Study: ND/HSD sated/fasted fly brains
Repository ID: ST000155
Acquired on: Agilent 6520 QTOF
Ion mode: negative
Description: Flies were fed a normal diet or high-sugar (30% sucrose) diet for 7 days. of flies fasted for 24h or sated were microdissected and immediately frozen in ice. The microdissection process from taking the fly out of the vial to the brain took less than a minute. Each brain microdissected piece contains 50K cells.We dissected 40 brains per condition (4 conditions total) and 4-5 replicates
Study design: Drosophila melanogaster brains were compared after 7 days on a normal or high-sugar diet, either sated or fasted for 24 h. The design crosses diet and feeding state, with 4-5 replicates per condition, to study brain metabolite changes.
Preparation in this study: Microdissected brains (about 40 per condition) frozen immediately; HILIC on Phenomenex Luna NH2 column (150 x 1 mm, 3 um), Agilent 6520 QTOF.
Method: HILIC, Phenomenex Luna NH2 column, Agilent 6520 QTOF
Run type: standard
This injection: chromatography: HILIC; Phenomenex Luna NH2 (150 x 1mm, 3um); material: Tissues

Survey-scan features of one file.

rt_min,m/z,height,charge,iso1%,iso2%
0.51,210.924,2.4e3,-,-,-
0.69,210.926,2.0e3,-,-,-
0.71,176.043,1.8e3,-,-,-
0.99,338.896,1.4e3,-,-,-
1.11,132.935,1.5e3,-,-,-
1.12,335.901,1.3e3,-,-,-
1.16,285.096,1.4e3,-,-,-
1.17,270.879,1.4e3,-,-,-
1.19,210.924,2.5e3,-,-,-
1.29,247.050,1.5e3,-,-,-
1.51,997.014,1.4e3,-,-,-
1.54,285.100,1.8e3,-,-,-
1.54,967.996,1.5e3,-,-,-
1.57,270.881,1.5e3,-,-,-
1.62,396.862,2.1e3,-,-,-
1.66,283.264,1.7e3,-,-,-
1.66,599.527,1.5e3,1,38,-
1.67,585.343,1.6e3,1,37,-
1.69,396.347,4.4e3,1,35,-
1.69,356.332,1.6e3,1,34,-
1.69,205.159,1.5e3,-,-,-
1.71,336.327,2.9e4,1,26,4
1.71,157.123,5.2e3,1,11,-
1.71,308.297,1.3e3,-,-,-
1.72,426.358,1.7e4,1,29,12
1.72,59.015,6.0e3,-,-,-
1.72,366.337,5.7e3,1,33,-
1.72,402.313,4.5e3,1,29,50
1.72,308.294,1.8e3,1,29,-
1.72,968.003,1.6e3,-,-,-
1.74,242.176,5.0e3,1,15,-
1.74,997.007,1.4e3,-,-,-
1.82,233.924,2.3e3,-,-,-
1.82,288.908,2.2e3,-,-,-
1.82,310.901,2.1e3,-,-,-
1.82,364.888,1.8e3,-,-,-
1.82,156.947,1.8e3,-,-,-
1.82,233.045,1.5e3,-,-,-
1.84,210.925,2.0e3,-,-,-
1.84,138.941,1.5e3,-,-,-
1.84,208.072,1.4e3,-,-,-
1.86,286.912,4.7e3,-,-,-
1.86,247.044,3.4e3,1,16,-
1.86,249.033,1.9e3,-,-,-
1.87,1040.039,1.3e4,1,23,-
1.87,232.924,1.2e4,-,-,-
1.89,325.018,1.5e3,-,-,-
1.91,292.891,3.4e3,-,-,-
1.91,210.921,1.9e3,-,-,-
1.92,141.016,1.8e3,-,-,-
1.92,234.923,1.8e3,-,-,-
1.92,176.982,1.3e3,-,-,-
1.99,599.527,2.6e3,1,44,-
1.99,132.936,1.6e3,-,-,-
2.01,571.496,1.4e3,-,-,-
2.07,623.573,1.6e3,-,-,-
2.14,402.314,3.8e3,-,-,-
2.16,585.343,1.4e3,1,36,-
2.16,150.986,1.4e3,-,-,-
2.17,366.337,7.7e3,-,-,-
2.17,253.092,6.7e3,1,26,-
2.17,338.335,3.0e3,-,-,-
2.17,428.346,1.4e3,-,-,-
2.21,308.296,3.9e3,1,23,-
2.21,563.551,1.8e3,1,40,-
2.22,336.327,6.5e4,1,24,4
2.24,193.041,1.4e3,-,-,-
2.26,367.340,2.1e3,-,-,-
2.26,267.109,2.0e3,-,-,-
2.27,356.333,3.8e3,-,-,-
2.42,205.159,2.3e3,-,-,-
2.44,270.881,1.5e3,-,-,-
2.46,150.933,3.5e3,-,-,-
2.47,172.957,5.7e4,-,-,-
2.47,154.947,4.7e4,-,-,-
2.47,186.973,8.7e3,-,-,-
2.47,232.924,8.1e3,-,-,-
2.47,310.902,3.7e3,-,-,-
2.47,168.963,3.6e3,-,-,-
2.47,120.038,1.6e3,-,-,-
2.47,123.011,1.6e3,-,-,-
2.47,374.842,1.5e3,-,-,-
2.47,314.875,1.4e3,-,-,-
2.49,136.937,1.2e4,-,-,-
2.49,292.891,9.0e3,-,-,-
2.49,352.857,2.9e3,-,-,-
2.49,285.048,1.5e3,-,-,-
2.51,174.955,5.1e3,-,-,-
2.51,370.867,3.3e3,1,33,28
2.51,254.908,1.7e3,-,-,-
2.51,354.858,1.4e3,-,-,-
2.52,173.957,6.6e3,-,-,-
2.52,194.940,3.5e3,-,-,-
2.52,1015.984,2.2e3,1,31,-
2.52,293.890,2.1e3,-,-,-
2.52,294.890,2.0e3,-,-,-
2.52,374.846,1.7e3,-,-,-
2.52,274.880,1.6e3,-,-,-
2.52,176.929,1.6e3,-,-,-
2.52,234.923,1.5e3,-,-,-
2.54,955.972,2.5e4,-,-,-
2.54,966.999,2.1e4,-,-,-
2.54,119.036,1.5e4,-,-,-
2.54,155.947,4.8e3,-,-,-
2.54,156.946,4.0e3,-,-,-
2.54,727.994,1.8e3,-,-,-
2.56,152.931,2.7e3,-,-,-
2.56,161.027,1.6e3,-,-,-
2.56,254.905,1.5e3,1,25,-
2.57,336.898,3.6e3,1,24,-
2.57,358.880,1.5e3,-,-,-
2.59,236.177,1.4e3,-,-,-
2.61,966.001,3.2e4,-,-,-
2.61,996.011,1.5e4,1,23,-
2.61,999.922,1.1e4,1,22,95
2.61,982.993,9.4e3,1,20,-
2.61,957.970,8.6e3,1,25,-
2.61,235.181,5.3e3,-,-,-
2.61,956.975,5.2e3,-,-,-
2.61,968.000,4.7e3,-,-,-
2.61,258.920,2.5e3,-,-,-
2.61,1033.987,2.2e3,-,-,-
2.61,121.030,1.6e3,-,-,-
2.62,208.097,1.7e4,-,-,-
2.62,209.097,2.1e3,-,-,-
2.62,362.290,1.9e3,-,-,-
2.62,212.074,1.4e3,-,-,-
2.64,233.153,1.2e4,1,19,-
3.02,210.920,2.2e3,-,-,-
3.02,255.088,1.9e3,-,-,-
3.22,156.945,1.5e3,-,-,-
3.26,285.099,2.3e3,-,-,-
3.27,210.924,2.3e3,-,-,-
3.29,174.955,1.9e3,-,-,-
3.31,207.069,9.1e3,-,-,-
3.32,286.911,2.1e3,-,-,-
3.36,292.890,1.5e3,-,-,-
3.46,247.045,3.1e3,-,-,-
3.56,156.948,1.6e3,-,-,-
3.67,208.070,1.5e3,-,-,-
3.84,335.225,1.4e3,-,-,-
3.87,292.891,1.4e3,-,-,-
3.89,465.304,4.1e3,1,32,11
3.89,351.220,2.3e3,1,20,-
3.91,421.226,1.2e4,1,23,10
3.91,395.247,1.3e3,1,35,-
3.92,321.210,1.9e3,-,-,-
3.96,381.232,1.9e3,-,-,-
3.97,425.256,1.5e3,1,21,-
3.99,337.206,2.2e3,1,24,-
4.01,307.195,3.1e3,1,18,-
4.01,377.236,2.2e3,1,33,-
4.09,293.179,7.2e3,1,20,-
4.12,323.191,1.6e3,-,-,-
4.16,209.067,2.8e3,-,-,-
4.16,353.203,1.5e3,-,-,-
4.17,309.174,1.7e3,-,-,-
4.22,247.042,6.0e3,-,-,-
4.22,279.162,1.7e3,-,-,-
4.22,156.948,1.6e3,-,-,-
4.24,349.205,6.3e3,1,21,-
4.24,253.083,1.7e3,-,-,-
4.26,653.301,2.0e3,-,-,-
4.32,339.199,3.4e3,-,-,-
4.34,245.043,1.2e4,-,-,-
4.34,265.147,7.5e3,1,17,7
4.36,391.017,3.0e3,-,-,-
4.37,59.015,2.4e3,-,-,-
4.37,283.068,1.9e3,-,-,-
4.37,367.358,1.8e3,1,34,-
4.41,325.184,1.2e4,1,22,8
4.41,285.093,2.2e3,-,-,-
4.41,176.982,1.5e3,-,-,-
4.42,248.972,6.2e3,-,-,-
4.44,313.040,2.1e3,-,-,-
4.46,241.072,6.4e3,1,15,-
4.47,499.150,1.6e3,-,-,-
4.51,174.955,2.1e3,-,-,-
4.52,233.043,1.3e3,-,-,-
4.57,311.168,7.5e3,1,21,11
4.64,192.902,1.4e3,-,-,-
4.74,270.880,1.6e3,-,-,-
4.74,193.053,1.3e3,-,-,-
4.76,297.153,3.4e3,1,19,-
4.77,156.948,1.7e3,-,-,-
4.86,311.294,2.6e3,1,26,-
4.87,208.070,1.5e3,-,-,-
4.94,292.890,2.0e3,-,-,-
4.97,233.045,1.5e3,-,-,-
5.16,283.264,9.5e4,1,22,3
5.17,379.251,2.9e3,-,-,-
5.26,281.248,3.4e3,1,23,-
5.29,233.045,1.5e3,-,-,-
5.31,208.934,4.5e3,-,-,-
5.32,269.248,4.5e3,1,24,-
5.36,251.095,8.7e3,-,-,-
5.39,288.908,1.5e3,-,-,-
5.49,210.924,2.6e3,-,-,-
5.57,255.233,6.3e4,1,20,2
5.57,193.053,1.4e3,-,-,-
